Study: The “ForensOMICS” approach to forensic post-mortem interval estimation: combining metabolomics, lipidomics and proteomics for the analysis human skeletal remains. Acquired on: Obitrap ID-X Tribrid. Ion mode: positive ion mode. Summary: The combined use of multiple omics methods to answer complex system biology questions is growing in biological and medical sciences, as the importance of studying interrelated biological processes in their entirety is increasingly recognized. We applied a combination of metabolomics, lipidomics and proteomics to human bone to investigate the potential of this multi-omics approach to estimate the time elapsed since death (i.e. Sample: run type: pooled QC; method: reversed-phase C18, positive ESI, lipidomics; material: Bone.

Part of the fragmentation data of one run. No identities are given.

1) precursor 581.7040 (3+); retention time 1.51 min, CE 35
strong (>30%): 173.4594 177.1125 199.1256 221.1385
medium (5-30%): 155.0993 175.0969 214.8322 239.1498 243.1518 243.6536 251.6653 283.1761 283.2632 347.4675 351.4868 592.1429 600.7120 807.2095

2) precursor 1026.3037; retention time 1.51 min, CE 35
strong (>30%): 105.8492 113.0980 128.8432 129.1019 132.8664 143.0817 155.0815 171.0767 178.9636 192.8233 310.1237 426.2474 445.2726 721.6736 723.3987 774.2438 957.7938 1011.6464

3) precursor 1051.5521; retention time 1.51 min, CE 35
strong (>30%): 104.0453 104.1182 120.0810 127.0870 129.1025 131.0813 132.9873 138.0762 139.0873 143.0978 171.0768 183.1182 209.8438 215.0921 242.1133 242.9266 326.3131 436.2844

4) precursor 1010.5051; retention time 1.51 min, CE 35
strong (>30%): 120.0811 127.0865 134.9528 149.8252 155.0815 171.0771 181.0892 226.1193 234.1626 365.7162 528.9901 569.4709 569.6564 838.5466

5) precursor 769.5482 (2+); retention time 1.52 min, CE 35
strong (>30%): 133.0860 173.4618 177.1125 221.1386
medium (5-30%): 131.0702 173.4526 175.0972 199.1255 209.4931 243.1516 401.3538 444.8993 630.2590 761.0358 761.5345 909.0110 1167.8326 1212.8665

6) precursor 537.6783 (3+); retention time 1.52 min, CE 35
strong (>30%): 173.4556 177.1124 221.1387
medium (5-30%): 146.0939 173.4650 199.1254 243.1522 265.1647 283.1754 309.1906 327.2022 353.2178 397.2445 635.3862 811.4891 828.5155 872.5439 960.5920

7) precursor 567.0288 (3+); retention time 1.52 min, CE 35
strong (>30%): 155.0991 173.4551 173.4647 177.1124 221.1387
medium (5-30%): 199.1257 229.6515 239.1485 243.1518 265.1649 283.1752 327.2017 353.2147 599.0009 696.4388 740.4583 872.5422 1158.8250

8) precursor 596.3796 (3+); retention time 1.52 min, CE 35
strong (>30%): 173.4610 177.1125 579.4836
medium (5-30%): 146.0945 155.0990 199.1254 221.1387 239.1492 249.4307 251.6647 265.1652 283.1764 334.9774 353.2189 402.7116 635.3879 872.5491 899.5397

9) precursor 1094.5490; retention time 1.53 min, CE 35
strong (>30%): 127.0866 129.1024 146.0794 155.0819 171.0766 190.2043 201.8209 226.9965 268.1298 322.1772 399.9290 875.4930 968.1544 1063.0498
medium (5-30%): 130.8699 135.9643 137.9551

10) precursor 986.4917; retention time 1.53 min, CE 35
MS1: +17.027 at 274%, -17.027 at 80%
strong (>30%): 120.0809 137.9058 164.0338 173.7950 224.7584 249.9791 440.5279 512.8873 593.2126 798.8054 931.1622

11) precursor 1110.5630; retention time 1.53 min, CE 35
strong (>30%): 1110.5596
medium (5-30%): 143.0819 155.0815 226.1190 268.1293 275.7991 298.8258 323.7927 333.2120 351.1078 369.4066 503.8723 546.1838 552.7997 644.4953 968.8530 975.6725 1078.5504

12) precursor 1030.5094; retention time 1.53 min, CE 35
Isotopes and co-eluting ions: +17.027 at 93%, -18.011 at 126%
strong (>30%): 1030.5229
medium (5-30%): 123.1469 127.0869 129.1024 155.0816 169.1337 171.0767 239.7470 242.1139 261.2391 320.8148 527.6556 585.5029 604.0297 715.4522 836.4048 932.5098

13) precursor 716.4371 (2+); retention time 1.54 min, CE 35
strong (>30%): 133.0860 173.4613
medium (5-30%): 155.0820 177.1124 241.2169 266.8166 268.1292 283.1756 415.2557 503.3083 519.0997 595.3365 667.4820 699.4863 707.8568 963.5336 1087.5803 1353.2482

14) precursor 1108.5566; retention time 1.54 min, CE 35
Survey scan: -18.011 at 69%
strong (>30%): 1108.5699
medium (5-30%): 112.0868 171.0768 186.0880 199.1695 217.0298 242.1126 242.1492 261.9064

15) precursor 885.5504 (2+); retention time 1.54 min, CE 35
strong (>30%): 147.3549 173.4593
medium (5-30%): 147.3651 147.3749 169.1337 177.1129 199.1259 226.1195 382.1741 531.8115 728.0511 853.9353 871.4227 977.9261 1239.3556 1264.6824 1412.2461 1428.8378

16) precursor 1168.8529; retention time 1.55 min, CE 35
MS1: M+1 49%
strong (>30%): 133.0860 155.0820 157.0978 171.0766 222.2348 226.1192 229.1881 235.9891 287.3225 405.7715 461.2582 684.6176 696.9352 1130.8547
medium (5-30%): 134.0893

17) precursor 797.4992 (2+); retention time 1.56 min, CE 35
strong (>30%): 133.0861 173.4588 177.1125 221.1388
medium (5-30%): 155.0820 169.1339 171.0769 175.0966 199.1254 226.1197 291.1822 309.1908 465.7504 635.1683 708.9429 914.4608 1087.6396 1311.2188

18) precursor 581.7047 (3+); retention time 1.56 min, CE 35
strong (>30%): 173.4616 177.1125 221.1387
medium (5-30%): 173.4524 175.0960 199.1258 229.6508 283.1757 309.1913 360.5641 456.6577 543.8915 576.7714 679.4046 723.4352 756.4935 838.4517 872.5403

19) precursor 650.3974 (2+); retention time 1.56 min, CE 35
strong (>30%): 133.0860 173.4631 177.1126
medium (5-30%): 127.0869 129.1026 147.3517 147.3622 155.0814 171.0766 173.4540 239.1491 242.1489 283.1758 287.1491 327.2020 419.2298 744.6955 753.4382

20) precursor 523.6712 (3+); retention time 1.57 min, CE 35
strong (>30%): 133.0861 173.4550 173.4638 177.1125 199.1257 221.1389
medium (5-30%): 134.0891 155.0995 178.1155 199.6274 243.1522 265.1651 283.1766 309.1916 353.2169 511.2247 552.5942 1018.2621

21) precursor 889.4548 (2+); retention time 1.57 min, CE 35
strong (>30%): 173.4555 173.4650 889.4636
medium (5-30%): 155.0821 169.1337 171.0766 226.1196 242.1508 268.1296 282.6256 346.9904 366.9158 472.7347 542.8794 683.3438 880.4656 982.4603 1121.5269

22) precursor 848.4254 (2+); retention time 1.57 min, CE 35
strong (>30%): 173.4606
medium (5-30%): 153.0423 155.0813 156.2438 160.9511 161.7925 162.0569 209.0007 224.2404 226.1196 244.5994 254.1142 310.1411 451.8504 492.7303 579.2036 830.9196 1477.0468

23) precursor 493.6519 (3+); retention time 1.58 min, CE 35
strong (>30%): 133.0861 173.4598 177.1125 221.1388
medium (5-30%): 199.1257 215.3319 239.1503 243.1520 283.1754 296.3867 374.7077 377.6365 498.3100
weak (<5%): 130.6612 131.0710 131.2352

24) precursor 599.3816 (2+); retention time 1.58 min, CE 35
strong (>30%): 133.0861 177.1125 221.1389
medium (5-30%): 129.1026 173.4539 173.4635 175.0966 199.1256 219.1233 243.1516 283.1750 309.1919 327.2026 807.0500 811.4977 855.5145 960.5986 1048.6383

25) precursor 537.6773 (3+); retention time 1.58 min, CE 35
strong (>30%): 173.4540 173.4635 177.1124
medium (5-30%): 140.6953 149.9048 153.9346 155.0990 160.2032 173.8699 191.8806 199.1252 221.1386 229.6528 238.5691 431.7596 642.5964 817.0051 977.5405

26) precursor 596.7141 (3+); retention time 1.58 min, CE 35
strong (>30%): 147.3533 147.3621 173.4615 177.1125 221.1385 579.4842
medium (5-30%): 147.3422 147.3728 147.3814 161.0593 199.1263 229.6519 239.1495 265.1653 290.2377 292.0976 309.1913 397.2452

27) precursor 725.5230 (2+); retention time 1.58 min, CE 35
strong (>30%): 133.0860 173.4624 177.1124
medium (5-30%): 131.0706 173.4534 199.1265 221.1387 251.1879 283.1763 324.3721 341.3419 353.2184 385.3695 717.5117 1048.6428 1049.6642 1168.8462 1256.9037

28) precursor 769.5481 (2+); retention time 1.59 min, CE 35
strong (>30%): 133.0860 173.4538 173.4636 177.1124 221.1385
medium (5-30%): 131.0701 171.0764 199.1259 226.1185 309.1896 341.3429 377.8072 392.7415 402.8763 577.7879 642.8640 738.3704 838.6599

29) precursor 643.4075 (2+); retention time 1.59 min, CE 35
strong (>30%): 133.0861 173.4574 177.1124
medium (5-30%): 131.0709 141.0287 171.0772 173.4667 199.1259 221.1388 243.1514 243.6541 353.2191 362.4966 459.2809 479.0068 579.7775 1049.6531 1092.6613

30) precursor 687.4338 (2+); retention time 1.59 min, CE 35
strong (>30%): 133.0861 173.4554 177.1124
medium (5-30%): 127.0869 129.1024 155.0998 171.0765 173.4649 199.1262 221.1385 226.1197 265.1656 283.1760 503.3075 540.8758 678.9135 723.4286 1136.6992

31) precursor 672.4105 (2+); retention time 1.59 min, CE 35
strong (>30%): 133.0861 147.3559 173.4639 177.1126 459.2816
medium (5-30%): 147.3457 155.0817 171.0764 173.4548 195.1227 221.1392 226.1195 241.2165 283.1757 327.2018 331.1752 371.2287 655.4583

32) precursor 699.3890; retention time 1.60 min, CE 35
strong (>30%): 125.9598 129.1033 155.0825 268.1306 312.6794 372.6523 407.8333 487.2813 516.7360 699.3797

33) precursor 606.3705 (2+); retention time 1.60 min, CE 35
strong (>30%): 133.0859 173.4618
medium (5-30%): 127.0867 131.2312 137.3732 167.0695 177.1121 188.9259 195.1238 239.1495 256.1323 303.3999 303.8955 338.4518 597.2895

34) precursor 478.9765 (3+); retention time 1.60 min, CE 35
strong (>30%): 133.0861 173.4627 177.1124
medium (5-30%): 133.1176 155.0991 173.4536 221.1386 265.1162 303.3273 307.3828 379.9654 422.7970 696.4414 1010.6074 1388.0669

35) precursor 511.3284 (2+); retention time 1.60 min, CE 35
strong (>30%): 133.0860 147.3596 173.4563 177.1124 365.1071
medium (5-30%): 127.0866 147.3400 147.3496 147.3703 155.0819 173.4655 199.1257 221.1388 226.1192 244.1295 283.1752 466.3837 679.4128

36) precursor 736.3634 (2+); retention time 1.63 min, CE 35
strong (>30%): 133.0861 173.4618 226.1190 719.4067 736.3525
medium (5-30%): 127.0866 128.0705 155.0818 169.1341 171.0768 254.1136 268.1298 284.1253 311.1720 326.1352 466.2317 481.2418 509.2385

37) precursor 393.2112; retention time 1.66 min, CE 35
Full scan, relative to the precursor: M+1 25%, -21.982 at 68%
strong (>30%): 393.2113
weak (<5%): 70.0652 329.1590

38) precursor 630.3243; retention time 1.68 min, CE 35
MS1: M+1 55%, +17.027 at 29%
strong (>30%): 630.3249
medium (5-30%): 227.1035 284.1252 431.1960 474.2365 531.2552
weak (<5%): 89.0598 103.8983 120.0810 127.0868 129.1026 155.0821 176.1503 199.1081 247.0407 329.6624 361.1869 502.9680

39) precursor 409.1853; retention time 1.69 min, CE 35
strong (>30%): 409.1862
medium (5-30%): 70.0652
weak (<5%): 67.0896 166.0382 177.2210 345.1907 349.1494

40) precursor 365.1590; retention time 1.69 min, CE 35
strong (>30%): 365.1584
medium (5-30%): 70.0651 203.0528 305.0853 321.1537 347.0959
weak (<5%): 72.0803 98.0602 353.9737

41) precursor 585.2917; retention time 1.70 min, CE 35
strong (>30%): 585.2840
medium (5-30%): 86.0965 89.0598 133.0859
weak (<5%): 81.9215 86.0601 88.9257 145.9821 295.2865 326.6975 341.1858 457.0366

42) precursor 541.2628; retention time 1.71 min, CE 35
strong (>30%): 541.2593
medium (5-30%): 71.0855 72.0809 86.0601 86.0965 89.0598 102.1027 128.0706 129.1023 133.0861 155.0822 160.1083 171.0763 242.1502
weak (<5%): 220.1633 321.8537 329.1423 459.7121

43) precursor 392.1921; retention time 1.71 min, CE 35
strong (>30%): 392.1937
medium (5-30%): 70.0652 374.1848
weak (<5%): 71.0856 84.0808 86.0601 89.0598 105.9592 105.9637 118.1235 171.0911 188.9705 212.1527 231.7898 279.1431 293.1595 374.2143 378.3703

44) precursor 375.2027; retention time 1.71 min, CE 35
strong (>30%): 375.2023
medium (5-30%): 70.0652 91.0544 120.0814 129.1024 219.1110 221.0905 276.1325 278.1127
weak (<5%): 88.8631 151.0842 239.2019

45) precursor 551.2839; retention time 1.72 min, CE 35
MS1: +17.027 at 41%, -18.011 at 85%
strong (>30%): 551.2844
medium (5-30%): 86.0964 86.9932 89.0598 100.0871 128.0709 140.0710 176.1127 310.1401 362.8092 468.0376

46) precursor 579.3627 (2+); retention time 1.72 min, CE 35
strong (>30%): 121.0649 133.0861 173.4602 177.1124 1036.6307
medium (5-30%): 117.0910 147.0804 149.0964 165.0913 182.0276 199.1257 221.1388 269.1536 313.1797 435.2363 480.2607 489.4747 696.4357

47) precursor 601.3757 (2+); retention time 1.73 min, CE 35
strong (>30%): 121.0649 133.0860 173.4576 177.1123
medium (5-30%): 147.3504 147.3605 221.1389 225.1271 269.1541 283.1752 309.1913 319.7000 723.4393 740.4678 784.4936 905.6912 1008.7370 1080.6534

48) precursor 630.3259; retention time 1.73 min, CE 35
strong (>30%): 630.3224
medium (5-30%): 89.0598 106.1030 133.0857 171.0769 199.1083 227.1035 284.1246 431.1922 474.2328 531.2520
weak (<5%): 86.0965 120.0812 128.0708 218.0291 272.7016 296.7653 345.1934

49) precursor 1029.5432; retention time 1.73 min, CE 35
strong (>30%): 1029.5385
weak (<5%): 107.1260 110.1403 118.1342 125.1193 128.1600 297.1670 305.8155 380.9925 1010.6429

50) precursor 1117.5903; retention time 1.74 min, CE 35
strong (>30%): 1117.5887
medium (5-30%): 314.8241
weak (<5%): 118.1311 121.0715 152.1656 186.0142 307.8616 328.0417 785.5389

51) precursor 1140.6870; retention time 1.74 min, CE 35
strong (>30%): 116.1551 132.9718 133.0860 177.1121 205.8385 254.2877 324.2952 381.1630 383.6799 741.6062 1100.1327 1140.6915
medium (5-30%): 112.0825

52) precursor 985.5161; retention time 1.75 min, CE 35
strong (>30%): 985.5137
weak (<5%): 126.1406 129.0916 130.8545 197.8583 203.8119 219.8112 237.9555 303.9665 601.3146 640.7009 659.8912 955.0402

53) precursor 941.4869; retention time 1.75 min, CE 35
strong (>30%): 941.4877
weak (<5%): 96.1064 115.8531 226.9227 247.9397 267.7939 319.7050 341.0026 447.7023 681.1497 682.5795

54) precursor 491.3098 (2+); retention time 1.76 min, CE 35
strong (>30%): 105.0699 173.4614
medium (5-30%): 121.0649 133.0860 147.0806 165.0910 177.1124 221.1389 225.1270 269.1543 843.4954 860.5221
weak (<5%): 209.1179 245.1050 436.5357 503.3090 640.8653 781.1518

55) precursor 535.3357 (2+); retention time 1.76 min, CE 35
strong (>30%): 105.0699 121.0648 133.0860 173.4577 177.1122 948.5721
medium (5-30%): 131.0704 147.0807 165.0912 199.1256 221.1387 243.1517 269.1537 406.2518 611.9423 779.6296 949.5717 1017.6169

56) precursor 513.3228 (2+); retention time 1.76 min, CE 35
strong (>30%): 105.0699 121.0649 133.0861
medium (5-30%): 147.0806 165.0913 173.4540 173.4635 177.1124 199.1257 221.1381 225.1275 242.1507 269.1540 303.6724 327.2032 328.2049 887.5237 904.5502

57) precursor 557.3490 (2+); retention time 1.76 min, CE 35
strong (>30%): 105.0700 121.0649 133.0861 173.4617 177.1125 992.6022
medium (5-30%): 160.1081 173.4525 185.4348 199.1254 243.1519 269.1534 371.2294 372.2333 414.4299 547.3365 668.7982 828.5253

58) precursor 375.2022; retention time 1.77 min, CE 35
strong (>30%): 375.2032
medium (5-30%): 70.0652 76.0584 85.9169 107.9442 118.1162 118.1441 128.1370 129.1022 138.9833 183.7774 205.8785 233.0924 242.2159

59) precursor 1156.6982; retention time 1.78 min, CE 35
strong (>30%): 122.9269 131.0859 133.0861 148.0807 198.8844 225.1279 355.3734 373.2176 375.2132 448.7686 744.2892 1094.5623 1156.6952

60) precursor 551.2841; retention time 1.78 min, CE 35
strong (>30%): 551.2838
medium (5-30%): 89.0597 129.1021 133.0862 148.0637 310.1393 310.8910

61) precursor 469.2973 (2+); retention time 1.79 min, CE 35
strong (>30%): 105.0699 121.0648 133.0860
medium (5-30%): 147.0803 147.3531 147.3638 165.0913 173.4613 177.1125 269.1546 283.1761 284.1794 376.1967 452.3676 799.4726 816.4972
weak (<5%): 147.3427 225.1270

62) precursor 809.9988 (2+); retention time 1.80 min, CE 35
strong (>30%): 173.4607
medium (5-30%): 157.0897 167.5980 193.7638 203.0966 205.9688 208.8893 217.9580 224.7122 244.6855 264.2463 394.1902 411.6266 780.8702 827.1031 1121.2212 1360.6654 1426.4493

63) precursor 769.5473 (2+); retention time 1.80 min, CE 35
strong (>30%): 133.0860 173.4608
medium (5-30%): 133.8452 148.9612 175.0972 177.1127 200.7006 221.1389 221.7697 232.4140 243.1506 283.1758

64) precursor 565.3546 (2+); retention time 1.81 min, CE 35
strong (>30%): 133.0861 173.4627 225.1279 1008.6127
medium (5-30%): 121.0647 135.9946 147.0807 150.5013 153.3086 156.8594 158.4114 165.0911 173.4538 177.1125 385.2253 560.6769 991.5820 1009.6161

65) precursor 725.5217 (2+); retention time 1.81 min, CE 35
strong (>30%): 133.0860 173.4566 177.1123
medium (5-30%): 167.9711 173.4661 187.9979 199.1259 213.9690 221.1388 238.5875 294.7784 341.3418 449.0320 605.4833 635.8824 728.4984 873.4287 875.7809

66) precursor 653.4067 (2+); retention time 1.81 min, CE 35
strong (>30%): 133.0860 173.4613 225.1278 227.2010 1184.7200
medium (5-30%): 147.0806 177.1125 185.4143 203.6382 221.1395 222.5479 231.4984 283.1755 397.2473 416.5029 446.9916 492.9290 921.5159

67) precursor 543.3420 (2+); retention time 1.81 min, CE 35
strong (>30%): 105.0699 964.5862
medium (5-30%): 121.0648 133.0860 147.0806 173.4548 173.4645 177.1126 225.1281
weak (<5%): 199.1258 221.1388 479.6037 662.8226 683.3518 754.4877 947.5605 965.5849 1026.5447

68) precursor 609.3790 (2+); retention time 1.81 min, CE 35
strong (>30%): 133.0860 147.3559 173.4632 225.1281 1096.6631
medium (5-30%): 121.0650 147.0807 147.3355 147.3455 147.3653 147.3749 167.7826 173.4542 177.1128 227.2014 264.6158 373.2179 579.7791

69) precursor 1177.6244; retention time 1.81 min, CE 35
strong (>30%): 1177.6276
medium (5-30%): 188.0435 526.0427 533.4181 562.9833 747.6347
weak (<5%): 112.9970 129.1406 130.8517 134.1211 194.0551 423.2734

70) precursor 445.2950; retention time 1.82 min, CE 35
strong (>30%): 69.0447 105.0337 445.2952
medium (5-30%): 86.0966 111.9118 127.9175 129.0137 146.1007 157.1500 194.1177 202.1866 224.1060 302.3296 371.7349 401.1795

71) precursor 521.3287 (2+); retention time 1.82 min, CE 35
strong (>30%): 105.0700
medium (5-30%): 133.0861 147.0807 173.4592 177.1125 225.1280 269.1541 903.5311 920.5602
weak (<5%): 106.0732 121.0650 147.3484 147.3584 147.3683 149.0963 373.2177 504.3136 921.5616

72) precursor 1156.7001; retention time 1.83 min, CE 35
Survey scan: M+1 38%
strong (>30%): 133.0860 225.1280 373.2172 1156.6981
medium (5-30%): 118.0460 147.0804 147.8201 160.0400 177.1127 215.8606 231.2638 397.1536 406.9053 427.7072 446.6615 481.6812 556.1816 703.5550

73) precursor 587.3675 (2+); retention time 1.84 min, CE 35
strong (>30%): 133.0861 173.4601 1052.6367
medium (5-30%): 121.0648 131.0856 147.0805 175.0970 177.1123 199.1253 225.1280 227.2010 243.1525 269.1542 373.2176 679.4142 948.5760 1035.6147 1053.6383

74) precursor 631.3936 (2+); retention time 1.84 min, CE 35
strong (>30%): 133.0861 173.4598 177.1125 225.1278 227.2010 1140.6893
medium (5-30%): 121.0649 147.0808 149.0965 221.1395 283.1753 328.2294 340.9967 373.2170 425.1663 557.7137 1036.6283 1141.6946
